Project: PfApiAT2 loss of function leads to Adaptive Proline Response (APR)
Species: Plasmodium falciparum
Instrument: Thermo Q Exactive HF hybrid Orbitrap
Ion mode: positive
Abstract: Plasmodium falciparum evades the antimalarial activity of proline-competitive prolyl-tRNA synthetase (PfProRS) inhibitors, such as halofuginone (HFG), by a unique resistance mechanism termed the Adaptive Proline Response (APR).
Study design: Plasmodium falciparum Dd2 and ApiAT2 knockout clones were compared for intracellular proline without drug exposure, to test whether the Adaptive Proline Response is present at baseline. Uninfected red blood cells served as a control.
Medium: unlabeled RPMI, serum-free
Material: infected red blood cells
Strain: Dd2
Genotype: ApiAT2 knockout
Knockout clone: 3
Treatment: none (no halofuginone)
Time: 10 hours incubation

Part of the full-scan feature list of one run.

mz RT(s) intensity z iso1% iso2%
212.074 23 1.6e6 1 9 11
236.070 23 6.3e5 1 13 -
210.058 23 5.4e5 1 8 -
284.330 23 5.3e5 1 22 -
101.071 23 4.0e5 - - -
259.147 23 3.3e5 - - -
170.026 23 3.2e5 - - -
163.133 23 1.4e6 - - -
130.159 23 1.0e6 - - -
100.112 23 6.2e5 1 9 -
107.070 23 2.6e5 - - -
90.977 23 2.7e5 - - -
104.107 24 8.0e5 - - -
118.065 25 6.3e5 - - -
114.092 26 3.3e5 - - -
104.107 26 7.0e5 - - -
104.107 28 5.1e5 - - -
118.065 31 6.0e5 - - -
130.159 31 7.3e5 - - -
104.107 32 4.3e5 - - -
114.092 33 3.3e5 - - -
74.098 33 2.7e5 - - -
130.159 33 6.5e5 - - -
118.065 33 5.3e5 - - -
144.982 33 4.0e5 - - -
125.090 37 3.3e5 - - -
118.065 38 5.9e5 - - -
114.092 38 3.8e5 - - -
296.045 38 1.1e6 - - -
125.090 39 3.1e5 - - -
118.065 40 5.5e5 - - -
130.159 42 6.3e5 - - -
118.065 45 5.7e5 - - -
125.090 47 3.2e5 - - -
114.092 47 3.5e5 1 11 -
118.065 47 5.7e5 - - -
265.003 47 3.5e5 - - -
125.090 49 3.3e5 - - -
272.969 50 3.1e5 - - -
185.114 51 3.4e5 1 8 -
118.065 53 5.3e5 - - -
250.987 53 9.1e5 - - -
130.159 54 6.4e5 - - -
118.065 54 5.2e5 - - -
223.988 54 3.5e5 - - -
114.092 56 3.6e5 - - -
123.081 57 3.0e5 - - -
118.065 57 5.6e5 - - -
118.065 58 5.6e5 - - -
123.081 59 2.9e5 - - -
125.090 61 3.5e5 - - -
130.159 61 6.0e5 - - -
125.090 62 3.4e5 - - -
171.149 63 5.3e5 - - -
118.065 64 5.4e5 - - -
123.081 64 3.0e5 - - -
130.159 65 5.4e5 - - -
118.065 66 5.6e5 - - -
118.065 67 5.6e5 - - -
114.092 67 3.7e5 - - -
215.978 69 2.2e6 1 7 9
118.065 69 5.1e5 - - -
237.960 70 5.3e5 1 7 9
369.351 72 4.7e5 - - -
123.081 72 3.8e5 - - -
275.258 72 4.5e5 1 21 -
107.070 73 3.0e5 - - -
118.065 73 5.6e5 - - -
292.284 73 2.6e5 - - -
364.341 75 1.2e6 1 21 3
336.310 75 8.3e5 1 20 -
319.284 75 6.6e5 1 20 -
416.267 75 4.6e5 1 20 -
444.298 75 2.8e5 1 24 -
163.133 76 1.5e6 1 9 -
421.222 76 4.0e5 1 23 -
408.368 81 8.8e5 1 22 5
130.159 81 6.1e5 - - -
230.140 81 6.1e5 - - -
380.336 81 5.0e5 1 26 -
465.249 81 4.0e5 1 24 -
158.154 81 3.5e5 - - -
488.325 81 3.1e5 1 26 -
460.293 81 5.3e5 1 24 5
100.076 81 5.0e5 - - -
146.081 81 2.8e5 - - -
265.003 82 6.9e5 - - -
130.159 83 6.3e5 - - -
164.092 83 3.0e5 1 8 -
196.169 83 1.7e6 - - -
123.081 84 4.1e5 1 9 -
118.065 85 5.6e5 - - -
272.969 86 2.8e5 - - -
250.987 88 1.5e6 - - -
118.065 88 5.7e5 - - -
424.363 88 6.8e5 1 25 4
452.394 88 5.1e5 1 29 5
504.320 88 4.1e5 1 25 -
429.318 88 5.1e5 1 24 4
214.085 92 3.8e5 - - -
